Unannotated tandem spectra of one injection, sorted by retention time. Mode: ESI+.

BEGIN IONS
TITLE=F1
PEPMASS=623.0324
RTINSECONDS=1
289.9434 6
331.9540 10
351.9601 8
353.9549 4
393.9710 18
395.9684 4
413.9772 12
415.9722 15
455.9870 17
457.9841 6
475.9933 21
477.9901 34
478.9866 4
540.0065 89
541.0067 9
558.0164 34
623.0321 100
END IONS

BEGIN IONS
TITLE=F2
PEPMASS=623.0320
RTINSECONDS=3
289.9430 6
291.9393 4
329.9596 5
331.9539 10
351.9608 8
353.9568 5
393.9712 20
413.9760 13
415.9733 12
455.9868 17
457.9831 6
475.9944 24
477.9901 38
478.9897 5
540.0059 94
541.0089 9
558.0165 34
623.0322 100
END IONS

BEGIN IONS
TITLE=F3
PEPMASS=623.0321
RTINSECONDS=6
289.9447 4
331.9540 8
351.9609 6
353.9547 4
393.9704 15
413.9775 11
415.9727 11
455.9874 15
457.9834 5
475.9934 18
477.9894 33
540.0062 85
541.0079 9
558.0163 28
623.0322 100
END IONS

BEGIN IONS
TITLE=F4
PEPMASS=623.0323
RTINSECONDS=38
289.9424 5
291.9394 4
331.9548 10
351.9602 10
353.9568 5
373.9637 4
393.9708 19
413.9774 14
415.9731 11
455.9882 20
457.9832 5
475.9933 22
477.9895 37
540.0063 97
541.0086 11
558.0162 38
623.0320 100
END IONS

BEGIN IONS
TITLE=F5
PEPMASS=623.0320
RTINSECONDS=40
289.9440 6
331.9529 11
351.9595 8
353.9551 4
393.9704 19
395.9678 5
413.9768 12
415.9715 12
455.9876 15
457.9829 6
475.9941 20
477.9891 35
478.9899 4
540.0062 92
541.0089 8
558.0159 32
623.0319 100
END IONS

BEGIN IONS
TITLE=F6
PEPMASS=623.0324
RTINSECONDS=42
289.9438 7
331.9538 11
333.9495 5
351.9600 9
393.9704 20
413.9781 13
415.9728 14
455.9876 19
457.9823 6
475.9936 25
477.9891 42
540.0071 100
541.0096 12
558.0162 37
623.0319 100
END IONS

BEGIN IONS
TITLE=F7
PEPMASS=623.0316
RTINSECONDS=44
269.9377 4
289.9435 6
331.9535 10
351.9611 9
353.9555 4
393.9702 21
395.9675 4
413.9766 14
415.9731 15
455.9868 19
457.9846 7
475.9944 22
477.9889 32
478.9901 4
540.0061 100
541.0094 9
558.0168 34
623.0319 96
END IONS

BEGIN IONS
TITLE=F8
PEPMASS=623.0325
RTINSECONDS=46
289.9424 6
291.9381 4
331.9531 10
351.9600 8
373.9648 4
393.9698 20
395.9670 5
413.9773 13
415.9722 13
455.9879 16
457.9835 7
475.9924 20
477.9900 40
540.0061 90
541.0094 9
558.0164 33
559.0187 5
623.0321 100
END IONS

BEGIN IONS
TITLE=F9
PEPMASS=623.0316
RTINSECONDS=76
289.9424 5
331.9532 9
351.9598 8
353.9559 5
393.9724 17
413.9772 12
415.9720 14
455.9885 16
457.9832 6
475.9939 21
477.9896 36
478.9879 5
540.0057 90
541.0095 9
558.0159 32
623.0320 100
END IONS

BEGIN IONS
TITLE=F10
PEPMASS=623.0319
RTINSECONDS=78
289.9420 5
331.9542 9
351.9609 6
353.9559 5
393.9700 17
413.9770 13
415.9718 12
455.9872 15
457.9828 5
475.9937 20
477.9896 35
478.9868 4
540.0057 85
541.0092 9
558.0156 29
623.0322 100
END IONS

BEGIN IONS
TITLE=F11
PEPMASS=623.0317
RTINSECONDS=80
125.9919 4
289.9442 6
331.9540 9
351.9604 8
353.9566 5
393.9713 15
413.9768 11
415.9729 13
455.9882 15
457.9820 5
475.9940 16
477.9895 36
478.9881 4
540.0059 92
541.0089 10
558.0168 34
559.0202 4
623.0322 100
END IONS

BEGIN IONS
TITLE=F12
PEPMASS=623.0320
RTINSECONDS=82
289.9427 5
291.9383 5
331.9534 9
351.9608 8
393.9707 20
413.9764 14
415.9729 15
455.9872 18
457.9843 7
475.9936 22
477.9889 39
478.9886 5
540.0058 100
541.0082 10
558.0164 37
623.0324 98
END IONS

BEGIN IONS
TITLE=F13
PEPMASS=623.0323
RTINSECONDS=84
289.9428 6
329.9591 4
331.9532 9
351.9601 7
353.9568 4
393.9703 18
395.9666 4
413.9775 12
415.9729 12
455.9878 16
457.9836 5
475.9929 20
477.9885 31
540.0056 86
541.0096 10
558.0166 33
559.0190 5
623.0321 100
END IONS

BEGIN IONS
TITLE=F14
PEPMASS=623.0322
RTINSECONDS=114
289.9438 7
331.9541 12
351.9596 7
353.9568 6
373.9646 4
393.9708 21
413.9773 14
415.9731 17
455.9893 19
457.9832 6
475.9942 21
477.9889 38
540.0054 100
541.0091 10
558.0175 36
623.0320 99
END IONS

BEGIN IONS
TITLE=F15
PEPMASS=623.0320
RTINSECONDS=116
289.9435 5
291.9380 4
331.9538 8
351.9603 7
353.9563 5
393.9712 19
395.9668 4
413.9774 14
415.9726 14
455.9874 19
457.9866 6
475.9942 19
477.9898 38
540.0060 100
541.0057 10
558.0164 34
559.0219 4
623.0321 100
END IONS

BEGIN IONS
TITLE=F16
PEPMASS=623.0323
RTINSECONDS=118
287.9491 4
289.9427 6
291.9394 4
331.9545 8
351.9594 6
353.9548 4
393.9704 19
413.9772 13
415.9726 13
455.9862 17
457.9841 6
475.9938 24
477.9889 35
540.0060 94
541.0095 10
558.0153 35
623.0325 100
END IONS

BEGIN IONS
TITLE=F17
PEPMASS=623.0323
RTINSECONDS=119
289.9435 7
331.9538 10
351.9590 8
353.9559 5
393.9706 19
413.9772 13
415.9731 15
455.9871 16
457.9846 6
475.9925 22
477.9896 40
478.9877 5
540.0062 91
541.0084 11
558.0162 31
623.0325 100
END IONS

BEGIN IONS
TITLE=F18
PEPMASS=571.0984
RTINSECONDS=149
204.0454 1
226.0283 4
279.0879 1
293.0139 17
294.0158 2
295.1174 2
301.0733 100
302.0759 19
303.0713 4
319.0866 1
END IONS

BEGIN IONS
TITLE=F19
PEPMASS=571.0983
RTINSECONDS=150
226.0257 3
293.0138 16
294.0162 3
301.0738 100
302.0764 13
303.0712 6
311.0241 1
319.0842 1
END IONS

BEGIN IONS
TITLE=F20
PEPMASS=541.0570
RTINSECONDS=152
92.0500 2
108.0447 9
116.0277 3
156.0113 100
157.0146 10
158.0083 3
271.0320 71
272.0343 12
273.0299 8
274.0308 1
END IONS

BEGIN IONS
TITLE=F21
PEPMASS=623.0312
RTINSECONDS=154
289.9427 4
331.9550 7
351.9611 6
353.9568 4
393.9703 13
413.9768 11
415.9726 12
455.9880 15
457.9820 5
475.9934 19
477.9893 34
540.0052 80
541.0095 9
558.0156 31
623.0314 100
END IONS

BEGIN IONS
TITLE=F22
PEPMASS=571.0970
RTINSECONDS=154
226.0235 4
293.0150 21
295.1141 3
299.1321 3
301.0736 100
302.0747 17
303.0678 5
311.0246 3
END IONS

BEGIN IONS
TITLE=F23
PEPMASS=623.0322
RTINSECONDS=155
289.9419 5
331.9531 9
351.9599 6
393.9702 17
413.9781 13
415.9720 11
455.9878 17
457.9854 6
475.9930 21
477.9896 32
540.0058 87
541.0110 9
558.0178 27
623.0322 100
END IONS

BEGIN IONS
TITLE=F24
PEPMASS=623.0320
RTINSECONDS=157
287.9471 4
289.9445 4
331.9535 12
351.9608 8
353.9557 5
393.9700 19
413.9755 13
415.9714 11
455.9872 16
457.9838 5
475.9933 20
477.9897 35
540.0061 88
541.0069 9
558.0159 31
623.0322 100
END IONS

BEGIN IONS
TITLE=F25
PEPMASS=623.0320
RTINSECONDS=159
289.9442 6
331.9538 10
351.9577 6
393.9708 17
413.9765 12
415.9726 13
455.9878 16
457.9820 5
475.9927 20
477.9897 37
478.9878 4
540.0062 96
541.0087 11
558.0170 35
559.0203 4
623.0317 100
END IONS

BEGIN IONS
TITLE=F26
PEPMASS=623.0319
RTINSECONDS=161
289.9430 6
291.9385 4
331.9535 10
351.9598 7
353.9549 5
393.9716 20
413.9771 13
415.9733 12
455.9878 17
457.9861 6
475.9934 19
477.9890 35
478.9898 4
540.0065 93
541.0112 9
558.0177 36
623.0327 100
END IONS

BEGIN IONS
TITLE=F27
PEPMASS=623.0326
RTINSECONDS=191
289.9430 6
291.9385 4
331.9553 8
351.9605 6
353.9549 5
393.9703 20
395.9668 4
413.9779 13
415.9727 13
455.9883 19
457.9830 5
475.9937 22
477.9893 34
540.0063 91
541.0097 9
558.0170 34
623.0323 100
END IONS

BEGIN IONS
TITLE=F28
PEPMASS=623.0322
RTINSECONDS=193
287.9471 4
289.9422 6
331.9533 10
351.9594 8
353.9574 4
393.9707 22
395.9636 4
413.9770 14
415.9721 15
455.9872 18
457.9827 6
475.9938 22
477.9892 37
540.0055 97
541.0104 8
558.0159 35
559.0164 5
623.0322 100
END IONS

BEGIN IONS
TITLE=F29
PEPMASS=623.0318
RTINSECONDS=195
289.9427 5
331.9544 9
333.9488 4
351.9600 8
353.9543 4
393.9714 17
413.9751 11
415.9734 12
455.9869 18
457.9828 6
475.9940 20
477.9901 36
540.0059 96
541.0073 9
558.0161 33
623.0323 100
END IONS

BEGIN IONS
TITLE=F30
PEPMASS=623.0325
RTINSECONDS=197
289.9432 6
331.9530 10
351.9611 9
353.9566 5
393.9697 21
395.9654 4
413.9793 13
415.9735 12
455.9865 20
457.9854 6
475.9943 20
477.9884 41
478.9854 4
540.0063 100
541.0082 10
558.0154 40
623.0319 100
END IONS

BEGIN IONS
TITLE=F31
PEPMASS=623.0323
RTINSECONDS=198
289.9440 6
291.9373 4
329.9574 4
331.9542 10
351.9608 8
353.9562 6
393.9713 18
413.9763 13
415.9721 13
455.9874 20
457.9831 6
475.9940 21
477.9890 36
478.9901 5
540.0062 93
541.0088 9
558.0166 38
623.0316 100
END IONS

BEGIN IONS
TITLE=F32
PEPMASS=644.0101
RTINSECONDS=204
333.0627 100
334.0660 13
335.0689 3
335.1847 2
337.1055 11
355.0448 2
644.0138 3
END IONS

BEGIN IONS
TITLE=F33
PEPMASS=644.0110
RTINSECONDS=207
107.9710 6
333.0644 100
334.0666 23
335.0633 6
337.1103 21
355.0561 10
644.0110 31
END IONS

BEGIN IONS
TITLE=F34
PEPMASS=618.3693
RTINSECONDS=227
91.0551 1
105.0701 1
117.0697 2
191.0866 1
233.1326 14
234.1356 3
278.1908 100
279.1940 25
280.1971 2
393.9704 2
413.9780 1
415.9733 1
455.9861 2
475.9908 2
477.9892 3
540.0058 10
541.0072 1
558.0170 3
END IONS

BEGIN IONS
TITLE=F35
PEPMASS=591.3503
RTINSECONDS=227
105.0699 2
117.0694 3
191.0858 2
233.1326 15
234.1373 3
278.1907 100
279.1943 24
280.1960 2
END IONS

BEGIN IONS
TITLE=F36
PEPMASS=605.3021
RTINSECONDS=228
80.9499 1
105.0682 1
107.9680 3
191.0864 3
233.1321 15
234.1401 3
278.1909 100
279.1955 32
280.2028 2
END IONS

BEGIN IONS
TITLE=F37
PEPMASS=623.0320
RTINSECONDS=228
278.1909 5
329.9582 4
331.9542 7
351.9591 7
353.9558 4
393.9701 18
413.9774 12
415.9726 13
455.9874 15
457.9805 5
475.9929 17
477.9889 30
478.9907 4
540.0060 88
541.0041 8
558.0167 32
559.0178 5
623.0319 100
END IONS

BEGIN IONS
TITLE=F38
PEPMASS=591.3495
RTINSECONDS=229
91.0547 2
105.0703 2
107.9658 5
117.0700 3
155.0837 2
191.0831 3
205.0989 2
233.1314 19
234.1364 2
278.1907 100
279.1943 27
350.0980 2
351.1043 1
END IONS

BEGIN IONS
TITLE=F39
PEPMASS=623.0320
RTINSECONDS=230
289.9434 5
291.9396 4
331.9542 9
351.9599 6
393.9708 17
413.9777 11
415.9721 12
455.9873 15
475.9928 18
477.9900 38
540.0054 95
541.0076 11
558.0161 33
623.0318 100
END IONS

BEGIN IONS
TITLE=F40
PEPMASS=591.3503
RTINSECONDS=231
91.0564 2
105.0715 2
107.9676 4
117.0711 3
155.0867 3
191.0857 4
233.1337 16
278.1902 100
279.1949 23
END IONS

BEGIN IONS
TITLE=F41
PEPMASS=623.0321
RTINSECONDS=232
289.9426 5
331.9536 9
351.9604 8
393.9701 17
413.9772 12
415.9733 13
455.9865 15
457.9830 5
475.9928 20
477.9890 36
478.9844 4
540.0063 87
541.0075 8
558.0177 33
623.0320 100
END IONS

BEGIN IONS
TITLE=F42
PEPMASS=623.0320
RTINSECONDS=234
289.9428 5
331.9541 9
351.9599 8
353.9556 5
393.9706 21
395.9656 4
413.9763 13
415.9724 14
455.9883 20
457.9852 5
475.9938 22
477.9881 37
540.0061 97
541.0095 10
558.0170 36
623.0315 100
END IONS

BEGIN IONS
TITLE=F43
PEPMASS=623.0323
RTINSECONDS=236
289.9421 7
291.9398 5
331.9545 12
351.9585 9
353.9552 5
373.9647 5
393.9702 23
395.9673 5
413.9762 13
415.9734 14
455.9877 20
457.9831 6
475.9932 25
477.9896 42
540.0056 100
541.0106 10
558.0170 41
623.0328 99
END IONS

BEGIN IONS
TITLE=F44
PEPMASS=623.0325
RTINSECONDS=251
289.9435 7
322.1066 26
331.9530 9
351.9616 7
353.9567 4
393.9705 18
413.9767 14
415.9726 15
455.9886 18
457.9836 5
475.9949 21
477.9908 34
540.0064 98
541.0093 9
558.0174 38
623.0327 100
END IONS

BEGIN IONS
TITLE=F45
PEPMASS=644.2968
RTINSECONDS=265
268.0974 42
269.1005 8
286.1079 3
314.1394 15
315.1425 3
333.1145 2
336.1213 100
337.1240 4
342.1184 5
489.6797 3
490.1819 2
END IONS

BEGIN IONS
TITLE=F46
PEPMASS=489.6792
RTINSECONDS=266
268.0974 7
269.1042 1
314.0865 7
319.0984 6
328.1032 35
329.1039 3
333.1151 25
333.3215 2
333.3598 2
334.1153 2
336.1232 4
337.1270 2
342.1179 100
343.1205 11
344.1151 3
388.1060 3
433.0907 1
489.6787 12
END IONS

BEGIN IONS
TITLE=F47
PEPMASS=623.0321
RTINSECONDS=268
289.9420 4
331.9546 8
336.1227 7
351.9604 5
393.9705 14
413.9757 13
415.9713 10
455.9888 16
457.9828 5
475.9940 17
477.9906 32
540.0056 86
541.0095 8
558.0151 33
623.0319 100
END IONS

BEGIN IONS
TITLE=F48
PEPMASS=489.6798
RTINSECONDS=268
107.9664 4
268.0973 13
305.0831 4
314.0833 13
328.1044 30
333.1141 33
333.3294 5
334.1086 3
336.1210 29
337.1257 9
339.1557 4
342.1174 100
343.1225 12
344.1181 3
433.0919 9
489.6841 3
END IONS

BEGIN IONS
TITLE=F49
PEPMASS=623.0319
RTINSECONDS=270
287.9475 4
289.9421 6
329.9559 4
331.9543 9
336.1213 8
351.9600 10
393.9704 15
413.9771 12
415.9727 15
455.9870 16
457.9826 6
475.9958 18
477.9886 38
540.0054 97
541.0072 11
558.0167 33
623.0323 100
END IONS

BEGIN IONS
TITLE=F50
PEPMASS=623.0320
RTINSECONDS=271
289.9417 5
331.9537 11
336.1198 8
351.9614 8
353.9533 5
393.9713 19
413.9767 12
415.9717 13
455.9879 17
457.9839 4
475.9942 20
477.9888 37
540.0060 92
541.0079 11
558.0173 32
623.0309 100
END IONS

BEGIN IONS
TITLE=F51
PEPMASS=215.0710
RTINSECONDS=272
149.9595 49
150.9683 50
162.0886 39
167.9713 39
184.1116 64
185.1135 61
187.1201 41
212.1084 100
END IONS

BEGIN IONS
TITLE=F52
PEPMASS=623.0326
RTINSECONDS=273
289.9426 5
331.9546 10
333.9500 4
336.1205 11
351.9610 7
353.9580 5
393.9710 20
413.9773 14
415.9726 16
455.9863 18
457.9834 7
475.9940 21
477.9891 40
478.9837 5
540.0059 97
541.0094 10
558.0155 37
623.0320 100
END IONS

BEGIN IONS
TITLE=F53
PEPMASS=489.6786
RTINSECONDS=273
268.0959 9
314.0891 6
319.1000 4
328.1042 15
329.1030 3
333.1163 18
333.3477 2
333.8414 2
334.1134 2
336.1190 11
337.1244 7
338.1283 2
342.1187 100
343.1223 8
344.1126 3
388.1083 3
433.0964 5
489.6825 9
END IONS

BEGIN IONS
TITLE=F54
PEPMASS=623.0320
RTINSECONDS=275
289.9427 7
291.9398 5
331.9538 10
336.1212 9
351.9607 9
393.9707 17
413.9770 14
415.9726 15
455.9872 20
457.9815 6
475.9940 24
477.9886 36
540.0056 100
541.0089 8
558.0160 35
559.0164 4
623.0330 96
END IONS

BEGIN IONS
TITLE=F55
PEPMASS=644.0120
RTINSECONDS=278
107.9677 12
268.1016 7
336.1201 100
337.1199 5
644.0180 11
END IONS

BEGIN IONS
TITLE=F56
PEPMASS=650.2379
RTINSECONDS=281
107.9662 4
277.9228 2
336.1213 100
337.1058 68
338.1039 11
622.0248 4
END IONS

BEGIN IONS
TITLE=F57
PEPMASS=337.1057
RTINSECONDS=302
80.9499 59
107.9684 100
121.0990 35
309.0934 33
END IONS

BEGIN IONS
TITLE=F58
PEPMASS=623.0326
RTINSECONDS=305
289.9428 7
331.9566 8
351.9600 7
353.9567 5
393.9692 17
413.9778 10
415.9726 13
455.9889 17
457.9832 7
475.9935 22
477.9899 38
540.0068 97
541.0101 11
558.0173 33
623.0327 100
END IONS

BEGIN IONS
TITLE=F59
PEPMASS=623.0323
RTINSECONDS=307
269.9375 5
289.9432 6
331.9538 9
351.9607 7
393.9713 21
413.9776 16
415.9717 14
455.9885 18
457.9836 7
475.9948 22
477.9894 37
478.9859 6
540.0056 100
541.0094 12
558.0178 35
623.0332 100
END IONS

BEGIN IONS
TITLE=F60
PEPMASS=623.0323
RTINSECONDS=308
289.9446 5
290.9275 4
331.9536 9
351.9598 7
393.9714 19
395.9667 4
413.9777 13
415.9735 11
455.9879 17
457.9828 4
475.9936 18
477.9887 34
478.9888 4
540.0062 93
541.0079 9
558.0173 33
623.0316 100
END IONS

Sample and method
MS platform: impact HD
Preparation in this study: Anaerobic culture in diluted BHI, 48 h; extraction with 50% methanol-water; UltiMate 3000 UPLC, Kinetex C18 column (50x2.1 mm, 1.7 um), Bruker Maxis Impact Q-TOF, ESI positive mode.
Run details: run type: pooled QC
Dataset: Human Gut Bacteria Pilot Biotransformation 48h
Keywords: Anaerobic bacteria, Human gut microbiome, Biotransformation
